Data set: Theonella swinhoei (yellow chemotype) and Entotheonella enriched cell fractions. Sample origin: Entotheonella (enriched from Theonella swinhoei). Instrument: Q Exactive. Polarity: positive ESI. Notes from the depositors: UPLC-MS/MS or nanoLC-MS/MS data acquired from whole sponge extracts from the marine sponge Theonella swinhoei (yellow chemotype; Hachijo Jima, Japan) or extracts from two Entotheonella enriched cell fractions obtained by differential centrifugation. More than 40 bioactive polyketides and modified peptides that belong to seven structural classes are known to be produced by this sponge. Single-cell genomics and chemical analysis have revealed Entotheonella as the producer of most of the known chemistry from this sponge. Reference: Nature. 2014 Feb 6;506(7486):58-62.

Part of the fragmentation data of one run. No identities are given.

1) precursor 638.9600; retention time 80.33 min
157.122 31
175.133 70
233.175 34
331.208 33
389.250 92
447.292 100
505.334 91
506.338 28
563.376 75
621.418 70

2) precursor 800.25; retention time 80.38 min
167.034 100
175.133 41
389.250 25
447.293 31
505.334 28
563.376 29
621.417 36
679.460 40
737.503 45
795.544 45

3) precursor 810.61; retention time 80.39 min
175.133 100
233.175 46
389.250 19
447.293 25
505.334 32
563.377 27
621.418 32
679.460 35
737.500 35
795.544 29

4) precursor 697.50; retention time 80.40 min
175.133 68
233.175 39
309.202 38
389.251 81
413.266 74
447.293 100
505.334 98
563.377 83
621.418 85
679.460 66

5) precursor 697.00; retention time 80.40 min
157.122 35
175.133 74
233.174 41
389.250 81
413.266 84
447.293 100
505.335 96
563.377 90
621.417 71
679.462 73

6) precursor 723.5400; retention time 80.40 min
157.122 45
175.133 100
233.175 49
389.251 60
447.293 77
505.334 79
563.377 70
621.418 80
679.460 86
721.473 58

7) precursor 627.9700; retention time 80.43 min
149.023 38
157.122 15
175.133 28
227.200 100
228.204 14
389.251 14
422.803 27
447.294 15
505.334 14
621.420 14

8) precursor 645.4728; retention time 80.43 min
149.023 32
157.122 46
175.133 100
233.175 39
389.250 62
409.267 30
447.292 58
505.335 60
563.376 60
621.417 75

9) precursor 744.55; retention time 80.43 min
175.133 100
184.073 54
389.251 55
413.266 77
447.293 73
505.334 64
563.377 62
621.417 69
679.460 77
737.501 80

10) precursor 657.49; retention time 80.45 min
157.122 42
175.133 100
227.200 21
233.175 45
389.250 26
447.292 31
505.334 35
563.376 31
621.418 36
622.425 11

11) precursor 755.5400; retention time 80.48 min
175.133 73
233.174 37
389.250 75
447.292 100
505.334 94
563.376 85
621.418 91
679.460 78
737.502 72
738.505 34

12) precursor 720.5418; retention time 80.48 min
157.122 42
175.133 100
233.175 52
389.251 28
413.265 28
447.293 42
505.334 40
563.376 41
621.418 40
679.461 50

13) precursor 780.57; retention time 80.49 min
175.133 100
233.174 48
389.250 42
438.286 32
447.292 60
505.334 50
563.377 47
621.419 59
679.459 61
737.502 64

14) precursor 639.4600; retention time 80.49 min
157.122 30
175.133 71
233.174 35
313.198 25
331.209 33
389.250 84
447.293 100
505.335 81
563.376 81
621.418 67

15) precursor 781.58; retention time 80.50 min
175.133 28
389.251 17
393.297 100
413.266 45
447.292 24
505.335 23
563.377 21
621.419 23
679.459 24
737.501 27

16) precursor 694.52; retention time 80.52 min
149.023 47
157.122 24
175.133 73
233.175 31
301.141 29
413.266 100
414.270 31
447.292 23
505.333 23
621.417 23

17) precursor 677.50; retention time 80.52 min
149.024 20
157.122 38
175.133 100
233.175 45
288.289 20
389.250 26
447.292 41
505.335 41
563.377 41
621.418 54

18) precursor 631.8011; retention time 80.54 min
149.023 29
157.122 36
175.133 100
233.175 46
413.266 61
422.804 46
447.293 32
505.334 30
563.376 30
621.417 30

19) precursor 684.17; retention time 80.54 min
149.023 56
157.122 37
175.133 100
233.175 41
389.250 34
447.293 38
505.335 47
563.377 40
621.419 38
679.460 49

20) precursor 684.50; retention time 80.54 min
149.023 38
157.122 43
175.133 100
233.175 48
389.251 23
447.293 27
505.334 36
563.378 30
621.417 30
679.460 39

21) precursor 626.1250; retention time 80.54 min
149.023 57
157.122 27
175.133 57
227.200 100
233.174 26
389.250 15
447.292 23
505.335 24
563.378 24
621.416 24

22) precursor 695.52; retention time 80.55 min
157.122 41
175.133 100
233.175 45
389.250 68
413.266 82
447.292 70
505.335 69
563.376 59
621.417 58
679.460 58

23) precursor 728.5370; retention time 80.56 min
157.122 36
175.133 100
233.175 50
389.251 39
447.293 55
505.334 45
563.376 42
621.418 43
679.461 43
726.498 24

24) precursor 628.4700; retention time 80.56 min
149.023 43
157.122 18
175.133 39
227.201 100
228.204 18
233.175 15
422.803 24
447.293 15
563.375 15
621.417 15

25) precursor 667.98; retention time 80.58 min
157.122 38
175.133 100
233.174 48
331.208 28
359.028 28
389.250 73
447.293 74
505.334 69
563.376 53
621.418 55

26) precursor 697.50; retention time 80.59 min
175.133 40
308.092 38
309.203 43
389.251 84
413.266 100
447.292 99
505.335 81
563.377 77
621.418 77
679.461 76

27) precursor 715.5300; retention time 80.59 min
149.023 59
157.122 43
175.133 100
227.200 79
233.175 52
447.293 39
505.334 34
563.378 41
621.419 38
679.459 40

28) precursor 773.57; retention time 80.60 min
175.133 100
233.174 47
383.204 46
413.266 51
447.292 28
563.377 35
621.418 32
679.459 32
737.500 34
771.487 34

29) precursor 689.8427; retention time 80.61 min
149.023 52
157.122 42
175.133 100
233.175 44
413.266 28
447.292 26
505.334 24
563.376 27
621.418 24
679.460 25

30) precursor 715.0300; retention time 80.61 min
149.023 59
157.122 46
175.133 100
227.200 64
233.175 53
447.293 31
505.334 32
563.376 27
621.418 33
679.460 34
